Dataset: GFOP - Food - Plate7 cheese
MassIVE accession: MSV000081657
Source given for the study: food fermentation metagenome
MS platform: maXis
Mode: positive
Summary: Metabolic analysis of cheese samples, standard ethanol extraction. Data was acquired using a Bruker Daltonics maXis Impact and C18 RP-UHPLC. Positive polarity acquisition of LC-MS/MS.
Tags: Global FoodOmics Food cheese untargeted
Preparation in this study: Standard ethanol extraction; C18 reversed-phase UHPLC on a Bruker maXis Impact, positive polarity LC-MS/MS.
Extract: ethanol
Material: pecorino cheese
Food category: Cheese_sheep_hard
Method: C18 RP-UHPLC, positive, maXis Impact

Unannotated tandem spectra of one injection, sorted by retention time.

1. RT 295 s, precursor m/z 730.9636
86.0980:11 150.0614:11 169.1367:100 197.1306:48 198.1361:12 211.1496:16 231.1749:16 365.1981:18 510.8117:17 511.3110:12 559.3395:18 559.8425:12 615.8816:22 730.9614:32

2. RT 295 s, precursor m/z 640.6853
70.0663:4 136.0770:100 137.0815:12 147.0474:7 169.1357:9 181.0992:29 182.1046:5 202.0903:4 231.1749:4 258.0818:4 258.1113:4 275.1083:6 292.1339:16 421.1789:5

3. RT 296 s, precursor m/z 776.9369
199.1105:40 227.1059:100 249.1302:25 298.1811:45 326.1760:54 342.1871:19 397.2513:59 455.2723:24 475.2289:76 476.2310:22 496.3209:67 497.3234:19 583.3333:61 584.3348:23

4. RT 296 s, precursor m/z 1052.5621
227.1063:24 245.1303:15 326.1767:34 471.2319:16 491.2579:100 492.2608:26 562.3107:16 570.3006:17 735.3820:97 736.3857:41 806.4206:26 807.4249:13 887.4799:16 1052.5603:77

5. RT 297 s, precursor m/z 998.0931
249.1638:19 258.1127:28 277.1582:15 405.2187:45 406.2227:12 441.3142:24 534.2637:45 535.2668:14 730.9638:13 731.4637:12 843.4728:15 882.5075:15 883.0089:12 998.0929:100

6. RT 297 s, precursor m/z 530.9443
120.0832:40 150.0604:24 169.1371:100 171.1142:41 171.1497:45 197.1323:36 199.1093:31 199.1451:20 217.1362:25 410.2007:21 424.1956:20 497.2620:22 509.2677:35 523.2629:22

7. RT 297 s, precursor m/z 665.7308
86.0980:78 101.0713:39 136.0773:93 169.1368:51 183.1506:52 211.1470:60 231.1748:92 249.1626:100 258.1129:63 277.1584:49 292.1342:44 405.2185:70 534.2626:52 622.0363:34

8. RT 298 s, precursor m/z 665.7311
86.0979:69 136.0771:98 169.1355:46 183.1518:38 197.1323:28 211.1477:45 231.1747:83 249.1633:100 258.1137:45 277.1580:41 292.1351:37 405.2191:61 534.2621:46 622.0392:53

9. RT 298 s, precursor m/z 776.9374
199.1113:42 227.1065:100 249.1307:23 298.1816:45 326.1760:46 342.1869:17 397.2510:47 455.2723:25 475.2305:65 476.2324:16 496.3195:60 497.3255:17 583.3338:55 584.3363:24

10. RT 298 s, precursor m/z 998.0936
136.0779:16 245.1184:17 249.1640:25 258.1122:37 277.1599:18 292.1342:15 405.2194:47 441.3137:31 534.2642:53 535.2679:15 730.9658:18 843.4753:18 883.0075:15 998.0924:100

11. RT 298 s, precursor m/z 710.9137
166.0895:14 199.1108:39 217.1332:10 227.1058:100 228.1105:10 265.1591:25 298.1826:15 326.1764:37 392.2535:14 491.2570:40 492.2618:15 615.4070:20 686.4455:47 687.4476:21

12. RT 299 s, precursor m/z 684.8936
86.0984:16 150.0609:32 171.1519:48 199.1118:25 199.1474:100 227.1064:57 263.1461:23 298.2174:17 340.1913:17 342.1870:28 455.2720:31 489.2459:24 583.3334:60 584.3367:25

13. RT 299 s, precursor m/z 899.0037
227.1067:54 230.1174:33 296.2021:33 331.1674:32 340.1929:32 395.2716:24 455.2739:21 489.2462:74 583.3343:72 584.3364:25 626.3620:37 707.4210:40 725.4314:100 726.4350:40

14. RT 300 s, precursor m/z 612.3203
119.0829:62 140.0726:14 150.0597:13 169.1369:47 195.0794:29 197.1308:42 202.1232:19 213.0911:16 230.1178:100 296.2039:24 331.1653:21 555.2631:18 607.3237:21 607.8270:21

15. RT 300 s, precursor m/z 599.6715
150.0602:76 169.1357:47 197.1307:75 199.1111:62 217.1374:42 227.1073:84 230.1177:94 245.1340:45 296.2026:62 331.1685:67 342.1854:52 455.2748:59 583.3328:100 584.3355:46

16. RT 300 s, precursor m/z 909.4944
136.0780:57 197.1320:27 227.1068:54 230.1174:80 296.2025:48 331.1673:54 340.1920:32 489.2458:84 583.3338:57 626.3615:40 707.4174:41 725.4315:100 726.4347:44 909.4913:28

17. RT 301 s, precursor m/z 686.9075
70.0669:17 110.0734:21 183.1521:78 187.1113:74 211.1477:74 215.1064:27 245.1894:23 342.2451:100 343.2496:23 458.1967:24 564.8162:29 565.3179:21 571.2819:19 680.3499:15

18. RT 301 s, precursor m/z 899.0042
227.1069:65 230.1176:40 296.2019:38 331.1677:37 340.1933:37 395.2701:27 455.2754:26 489.2472:81 527.2929:29 583.3346:87 626.3619:38 707.4208:40 725.4334:100 726.4344:40

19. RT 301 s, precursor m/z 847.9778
227.1071:91 263.1461:26 296.2022:52 340.1918:49 342.1884:26 395.2740:33 455.2739:27 489.2469:100 525.3122:45 583.3329:75 584.3370:35 606.3695:32 624.3832:82 625.3842:30

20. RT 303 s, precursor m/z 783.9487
199.1121:44 227.1069:100 263.1474:25 298.1824:35 340.1936:41 342.1882:20 397.2524:54 455.2747:27 489.2470:63 490.2496:18 496.3228:65 497.3241:19 583.3357:60 584.3375:21

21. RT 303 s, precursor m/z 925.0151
120.0828:38 295.1467:20 323.1779:45 365.2000:100 366.2034:21 392.2002:78 395.2355:20 410.2122:40 478.2866:66 479.2886:18 491.2707:31 526.2812:22 640.3785:95 641.3802:36

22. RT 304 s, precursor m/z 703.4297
86.0985:73 136.0782:100 169.1378:32 181.1013:36 199.1847:91 211.1481:31 227.1797:77 231.1744:86 258.1138:30 292.1347:96 390.2484:28 421.1790:59 518.3044:31 647.3535:42

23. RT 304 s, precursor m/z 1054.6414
136.0777:22 199.1842:19 227.1793:37 258.1142:18 292.1356:34 390.2463:16 421.1805:33 441.3164:33 518.3092:24 534.2655:16 647.3522:61 648.3567:22 939.0571:14 1054.6414:100

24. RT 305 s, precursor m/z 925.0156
120.0830:32 295.1468:19 323.1786:44 365.2001:100 366.2029:20 392.2006:70 395.2357:24 410.2112:40 478.2868:69 479.2901:19 491.2709:34 526.2792:23 640.3787:97 641.3820:31

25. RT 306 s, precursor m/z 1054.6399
136.0780:50 227.1795:31 292.1341:40 323.1769:34 392.1999:49 410.2114:28 421.1786:34 441.3153:30 491.2713:26 518.3056:25 640.3768:68 641.3856:27 647.3525:57 1054.6403:100

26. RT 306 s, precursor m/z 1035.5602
120.0828:32 226.1231:20 295.1443:28 323.1782:56 344.1884:66 392.2003:95 393.2054:22 395.2358:30 410.2113:56 491.2713:47 583.3350:24 640.3773:100 641.3812:39 926.5167:23

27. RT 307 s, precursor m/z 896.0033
120.0818:28 223.1609:18 231.1736:21 251.1550:100 296.1653:20 323.1759:37 364.2411:74 365.2430:18 392.2007:62 410.2117:36 491.2702:24 526.2808:18 640.3795:62 641.3805:24

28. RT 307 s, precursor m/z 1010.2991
120.0828:18 187.1108:13 323.1769:41 392.1999:54 395.2357:16 410.2107:33 491.2701:31 526.2791:16 543.3240:13 640.3776:100 641.3809:35 708.3458:16 821.4310:20 909.1581:13

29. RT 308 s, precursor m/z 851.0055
86.0977:17 169.1363:62 183.1532:30 197.1315:19 211.1477:34 231.1741:59 324.2346:23 338.1411:55 409.2163:66 410.2163:17 437.2112:100 438.2156:25 441.3151:40 550.2959:41

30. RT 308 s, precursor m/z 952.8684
227.1072:55 249.1325:26 326.1768:58 340.1688:32 342.1881:23 453.2549:37 455.2736:36 475.2312:100 476.2342:27 583.3345:86 584.3375:27 638.3619:27 767.4166:71 768.4216:34

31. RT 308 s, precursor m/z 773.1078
150.0610:36 199.1119:29 200.1433:100 227.1068:70 228.1385:38 249.1312:30 326.1786:25 342.1865:35 455.2733:36 472.2992:19 475.2299:43 583.3337:92 584.3388:28 638.3623:40

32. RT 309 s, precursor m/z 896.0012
86.0983:56 120.0826:63 169.1360:57 197.1337:50 231.1734:89 251.1546:100 364.2434:87 392.1998:65 640.3761:62 668.3772:67 798.4543:58 798.9542:65 854.9970:64 855.4962:55

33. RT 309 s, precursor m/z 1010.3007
120.0830:17 323.1783:36 392.2006:57 395.2361:16 410.2120:33 491.2710:33 526.2809:17 543.3239:14 640.3792:100 641.3823:34 673.3527:13 708.3461:17 821.4329:20 909.4941:14

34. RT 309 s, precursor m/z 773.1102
150.0608:30 199.1117:31 200.1435:100 227.1071:68 228.1390:43 249.1321:32 326.1778:33 342.1884:33 455.2733:38 475.2324:42 537.3163:20 583.3357:91 584.3423:31 638.3655:40

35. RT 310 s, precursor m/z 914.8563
227.1068:64 249.1318:27 326.1776:54 340.1688:41 342.1870:25 453.2541:58 455.2744:35 475.2305:100 583.3342:99 584.3380:31 635.3629:26 638.3628:36 653.3736:92 654.3792:35

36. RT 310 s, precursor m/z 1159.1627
227.1067:28 326.1774:30 455.2748:11 475.2314:100 476.2354:23 583.3357:37 584.3390:15 638.3635:15 865.4950:13 896.8635:10 1032.6307:16 1057.5588:60 1058.5619:34 1059.5667:11

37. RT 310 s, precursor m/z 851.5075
86.0985:34 120.0825:37 169.1372:100 183.1528:36 185.1687:51 197.1326:41 211.1486:39 213.1636:34 231.1742:87 338.1422:61 409.2178:61 437.2118:97 441.3160:37 550.2964:40

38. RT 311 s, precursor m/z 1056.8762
136.0782:82 169.1371:100 197.1326:88 213.1639:53 231.1750:80 258.1142:54 292.1339:52 310.2196:81 421.1805:53 441.3170:79 730.9669:98 731.4683:81 921.5265:54 921.8583:64

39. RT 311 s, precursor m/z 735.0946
150.0616:49 199.1130:30 227.1087:55 245.1325:28 249.1320:41 326.1774:27 342.1884:46 424.7560:23 455.2750:46 475.2325:29 523.8278:22 583.3353:100 584.3399:41 638.3643:24

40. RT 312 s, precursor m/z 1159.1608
227.1062:29 326.1775:31 475.2318:100 476.2355:21 583.3347:32 584.3370:14 603.2903:10 638.3621:15 865.4937:12 908.5072:10 1032.6298:14 1057.5587:53 1058.5619:34 1059.5648:12

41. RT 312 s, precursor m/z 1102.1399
227.1072:34 326.1774:32 327.1801:7 342.1879:9 455.2722:7 475.2318:100 476.2346:22 583.3360:35 584.3397:13 603.2935:8 751.4497:10 1057.5570:38 1058.5641:20 1059.5646:7

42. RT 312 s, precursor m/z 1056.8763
120.0828:42 136.0784:85 169.1376:100 197.1331:76 213.1640:49 231.1748:75 258.1140:46 292.1359:50 310.2176:82 421.1785:42 441.3161:61 730.9666:64 731.4673:73 921.8550:45

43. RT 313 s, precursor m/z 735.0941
150.0610:41 183.1522:23 199.1114:48 211.1469:26 227.1061:75 245.1304:23 249.1323:34 342.1872:51 455.2717:46 472.3042:23 475.2284:43 583.3362:100 584.3391:54 638.3617:22

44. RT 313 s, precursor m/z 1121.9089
120.0828:82 136.0775:60 169.1367:87 185.1686:58 197.1320:99 213.1625:65 231.1756:94 292.1334:69 310.2200:97 441.3162:100 640.3755:95 730.9677:89 731.4679:93 1094.6980:62

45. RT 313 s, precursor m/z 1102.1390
227.1072:37 326.1761:33 455.2738:10 475.2312:100 476.2331:21 477.2322:10 583.3361:28 584.3377:14 640.3785:9 751.4499:9 1046.6451:11 1057.5605:32 1058.5614:17 1059.5635:9

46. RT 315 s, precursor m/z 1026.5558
136.0781:15 173.1314:37 201.1272:85 217.1376:15 227.1066:16 245.1324:13 300.1970:100 301.1996:18 340.1683:19 453.2560:13 463.2643:25 475.2290:35 583.3339:13 638.3604:12

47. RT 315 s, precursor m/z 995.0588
120.0820:28 136.0783:27 197.1325:29 213.1624:36 227.1071:80 326.1769:49 342.1884:33 455.2766:43 475.2302:100 583.3353:95 584.3373:28 638.3626:53 944.5298:28 945.0302:29

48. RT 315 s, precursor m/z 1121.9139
120.0830:29 136.0784:26 233.1688:32 261.1639:100 292.1342:27 374.2522:72 392.1976:24 405.2216:23 421.1817:33 441.3154:63 537.3189:25 640.3814:44 665.3779:27 794.4216:73

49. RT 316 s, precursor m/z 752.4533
86.0981:39 120.0828:32 136.0788:18 183.1521:18 231.1746:57 233.1691:60 258.1129:18 261.1647:100 262.1686:17 292.1353:27 374.2520:48 405.2218:14 421.1802:15 711.4044:15

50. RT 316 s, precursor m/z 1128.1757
233.1698:21 261.1646:55 292.1357:16 374.2527:46 405.2215:12 421.1817:15 441.3171:30 537.3163:15 665.3780:18 766.4261:9 794.4242:47 795.4304:19 1013.0942:10 1128.1772:100

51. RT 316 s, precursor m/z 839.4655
169.1375:25 227.1062:24 310.1472:27 381.2209:45 409.2164:100 410.2184:26 455.2756:15 480.2911:29 489.2479:25 508.2857:88 509.2860:26 583.3338:56 584.3380:21 607.3578:34

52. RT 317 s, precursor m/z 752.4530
86.0981:34 120.0834:36 136.0785:22 183.1535:21 211.1476:18 231.1749:76 233.1694:74 258.1128:16 261.1644:100 262.1683:19 292.1357:28 374.2522:47 405.2217:17 421.1804:20

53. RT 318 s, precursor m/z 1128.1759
233.1690:20 258.1136:11 261.1650:53 292.1344:14 374.2512:53 375.2536:11 405.2212:14 421.1788:16 441.3154:31 537.3176:18 665.3785:19 794.4238:50 795.4269:20 1128.1757:100

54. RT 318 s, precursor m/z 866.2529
120.0830:56 136.0777:58 143.1204:82 169.1375:50 171.1164:45 231.1748:93 483.7539:64 519.2729:81 519.7742:52 604.3274:100 604.8275:49 677.8616:48 678.3644:46 734.4070:45

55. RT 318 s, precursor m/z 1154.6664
441.3162:73 519.2738:58 583.3350:68 604.3251:89 677.8647:74 698.4017:60 730.9672:71 731.4681:66 734.4067:100 734.9093:65 790.9508:66 1001.0375:73 1001.5376:61 1151.7189:82

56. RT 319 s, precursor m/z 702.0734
120.0825:36 166.0901:36 185.1688:38 199.1112:44 213.1627:22 217.1373:27 227.1066:100 245.1327:21 265.1599:28 326.1783:29 471.2317:28 476.7892:24 550.3253:31 599.8600:25

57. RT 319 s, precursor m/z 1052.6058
199.1115:9 227.1064:43 265.1588:12 326.1773:46 471.2326:20 491.2598:100 492.2629:26 570.3023:18 641.3412:9 735.3839:66 736.3873:27 806.4219:44 807.4265:19 1052.6071:12

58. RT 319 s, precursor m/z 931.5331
120.0834:59 136.0772:57 143.1205:48 169.1368:36 171.1167:34 183.1535:35 231.1741:73 233.1317:40 245.1190:100 261.1296:32 292.1341:31 649.3347:53 649.8404:43 779.4095:34

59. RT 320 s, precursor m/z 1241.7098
245.1184:100 441.3161:35 583.3369:49 584.3389:25 731.4680:23 734.3898:23 827.4432:32 864.4694:28 864.9699:22 1131.0969:23 1131.6006:22 1151.7179:32 1152.7172:23 1241.7115:24

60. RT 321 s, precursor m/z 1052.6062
120.0828:18 217.1375:16 227.1063:41 245.1341:15 298.1826:14 326.1778:58 471.2356:25 491.2599:100 492.2619:27 570.3018:19 735.3858:54 736.3892:18 806.4235:34 807.4219:17

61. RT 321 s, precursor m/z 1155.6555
120.0835:54 226.1237:35 227.1068:45 231.1733:35 326.1762:37 455.2717:34 475.2307:97 583.3342:100 584.3369:40 638.3617:48 698.3976:44 1032.6212:42 1057.5609:31 1151.7181:32

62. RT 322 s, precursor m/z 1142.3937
120.0827:88 136.0782:64 231.1745:73 708.3439:56 730.9673:58 731.4672:55 909.1595:100 909.4938:78 1040.5696:62 1040.9039:56 1084.2491:65 1084.5814:70 1133.6074:76 1133.9392:56

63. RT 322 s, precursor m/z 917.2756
86.0982:24 120.0826:100 136.0777:54 169.1369:27 183.1525:26 187.1111:74 211.1492:24 226.1230:39 231.1751:31 278.1551:30 296.1656:26 583.3322:24 821.4313:25 909.1590:23

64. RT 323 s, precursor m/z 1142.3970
120.0829:100 136.0778:55 231.1747:57 730.9658:51 908.8217:52 909.1574:92 909.4956:89 1040.5674:55 1040.9072:53 1084.2469:59 1084.5835:63 1084.9164:50 1133.2731:71 1133.6077:68

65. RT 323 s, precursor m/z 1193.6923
227.1065:30 340.1691:27 342.1881:24 453.2535:23 455.2731:34 583.3361:87 584.3388:29 638.3618:31 698.4010:100 699.4030:44 924.5285:24 925.0222:23 1032.6289:48 1033.6305:30

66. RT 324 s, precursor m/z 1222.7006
226.1231:30 227.1068:23 244.1335:20 300.1985:29 340.1686:26 342.1880:25 455.2741:36 583.3350:85 584.3373:24 638.3639:29 698.4011:100 699.4039:37 1032.6298:48 1033.6304:24

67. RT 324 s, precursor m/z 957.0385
120.0826:45 226.1222:43 227.1066:71 326.1771:61 340.1683:61 342.1897:34 453.2518:46 455.2710:32 475.2304:100 476.2368:32 583.3340:99 584.3373:38 638.3649:41 933.5569:30

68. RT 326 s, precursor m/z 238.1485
109.0671:9 119.0873:5 121.0910:3 135.1061:3 136.1142:24 137.0989:6 148.0782:23 149.0840:4 150.1310:5 162.0946:3 178.1258:100 179.1292:10 238.1487:10

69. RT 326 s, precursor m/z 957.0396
120.0823:67 136.0767:46 169.1355:30 197.1319:31 217.1380:37 227.1079:70 249.1291:33 326.1757:41 340.1674:71 453.2559:30 455.2731:34 475.2296:100 583.3332:77 638.3615:32

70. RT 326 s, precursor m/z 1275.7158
227.1071:35 326.1771:33 340.1668:11 455.2743:17 475.2301:100 476.2316:22 583.3337:61 584.3375:21 638.3651:27 871.4912:13 1032.6281:21 1033.6323:12 1057.5610:33 1058.5610:21

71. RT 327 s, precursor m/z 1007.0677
201.1271:33 227.1068:64 249.1312:26 300.1974:59 326.1775:48 340.1682:53 453.2547:36 455.2719:32 475.2313:100 476.2344:27 583.3340:89 584.3366:31 638.3618:38 968.5400:24

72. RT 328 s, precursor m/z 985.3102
226.1235:26 227.1066:82 249.1314:31 326.1772:51 340.1672:61 342.1887:31 453.2544:47 455.2734:40 475.2314:100 476.2347:31 583.3333:99 584.3372:35 620.3538:26 638.3618:39

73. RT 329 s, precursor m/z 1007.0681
201.1267:37 227.1075:71 249.1312:28 300.1972:56 326.1781:46 340.1696:50 342.1878:26 453.2542:36 455.2747:30 475.2317:100 476.2345:27 583.3351:92 584.3361:28 638.3615:36

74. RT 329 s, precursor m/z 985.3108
226.1240:21 227.1066:63 249.1296:21 326.1772:35 340.1685:45 342.1843:19 453.2556:27 455.2741:27 475.2309:100 583.3334:65 584.3362:27 620.3527:27 638.3683:33 933.5568:19

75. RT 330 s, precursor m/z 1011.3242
120.0828:84 197.1326:35 201.1283:52 226.1219:43 227.1078:63 300.1982:76 326.1764:66 340.1684:53 453.2549:41 455.2719:35 475.2328:100 583.3364:91 584.3372:47 638.3646:34

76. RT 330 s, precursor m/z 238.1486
108.0827:2 109.0666:5 119.0890:4 121.0908:2 136.1147:25 137.0982:4 137.1185:3 148.0789:16 149.0823:4 150.1308:5 178.1262:100 179.1297:7 238.1484:12

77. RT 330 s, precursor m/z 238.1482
107.0741:2 108.0825:3 109.0670:10 119.0872:7 121.0902:5 136.1146:29 137.0991:4 137.1170:3 148.0783:21 149.0858:5 150.1298:7 178.1262:100 179.1289:7 238.1468:12

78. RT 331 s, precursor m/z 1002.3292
201.1254:35 227.1087:66 300.1975:65 326.1758:51 340.1686:65 342.1861:30 453.2556:34 455.2721:36 457.2749:88 463.2662:29 475.2299:32 583.3361:100 584.3350:33 638.3568:33

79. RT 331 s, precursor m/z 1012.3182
120.0829:100 136.0781:44 169.1364:44 187.1113:37 197.1317:33 201.1268:42 226.1231:35 231.1738:41 278.1547:39 300.1970:55 395.2350:35 457.2761:38 583.3334:33 821.4328:42

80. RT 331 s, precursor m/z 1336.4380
227.1075:26 300.1982:12 326.1774:29 455.2733:14 457.2752:100 458.2763:24 583.3357:63 584.3370:18 585.3353:13 638.3635:26 1032.6306:22 1033.6334:14 1039.6024:35 1040.6061:21

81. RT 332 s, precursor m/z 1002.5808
197.1316:33 201.1272:46 227.1075:56 300.1976:67 326.1765:48 340.1682:51 342.1858:41 453.2547:43 455.2703:34 457.2755:100 463.2657:28 583.3338:77 584.3362:29 638.3611:45

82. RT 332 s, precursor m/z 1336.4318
227.1078:27 300.1964:14 326.1769:31 455.2730:17 457.2744:100 458.2766:23 583.3333:67 584.3368:20 585.3348:14 638.3625:25 1032.6284:24 1033.6299:15 1039.6005:38 1040.6099:22

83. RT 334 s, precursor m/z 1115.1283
197.1321:23 227.1073:48 263.1457:28 296.2031:27 340.1902:35 455.2751:21 489.2450:100 490.2496:24 541.3076:20 583.3343:95 584.3376:31 698.3926:32 861.4651:43 1071.5687:43

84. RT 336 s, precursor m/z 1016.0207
86.0985:26 120.0825:100 136.0772:37 169.1358:28 183.1526:28 197.1301:27 226.1216:26 231.1751:47 296.1655:26 395.2378:35 526.2828:26 730.9676:25 821.4288:30 909.4818:26

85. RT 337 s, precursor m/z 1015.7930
86.0973:29 120.0830:100 136.0775:55 169.1355:30 187.1106:33 197.1327:26 226.1219:24 231.1740:37 278.1574:27 296.1646:30 367.2438:24 395.2354:29 526.2782:26 821.4312:26

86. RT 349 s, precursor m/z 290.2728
88.0775:8 118.0844:6 242.2512:100 243.2558:10 290.2746:24

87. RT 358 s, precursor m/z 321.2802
139.0725:5 209.1539:100 210.1595:16 321.2809:11

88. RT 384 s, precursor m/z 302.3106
106.0877:4 258.2801:3 284.2977:13 285.3002:4 302.3100:100

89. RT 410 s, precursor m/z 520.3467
104.1079:24 184.0758:100 185.0795:5 520.3503:21

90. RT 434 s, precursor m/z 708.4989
89.0611:50 121.0658:36 131.0748:15 133.0874:91 165.0922:28 177.1147:77 233.1933:53 234.1968:15 259.2123:17 277.2186:100 278.2243:19 321.2541:25 691.4815:32 708.4946:59

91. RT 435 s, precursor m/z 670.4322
622.0343:38 623.0366:11 670.4321:100
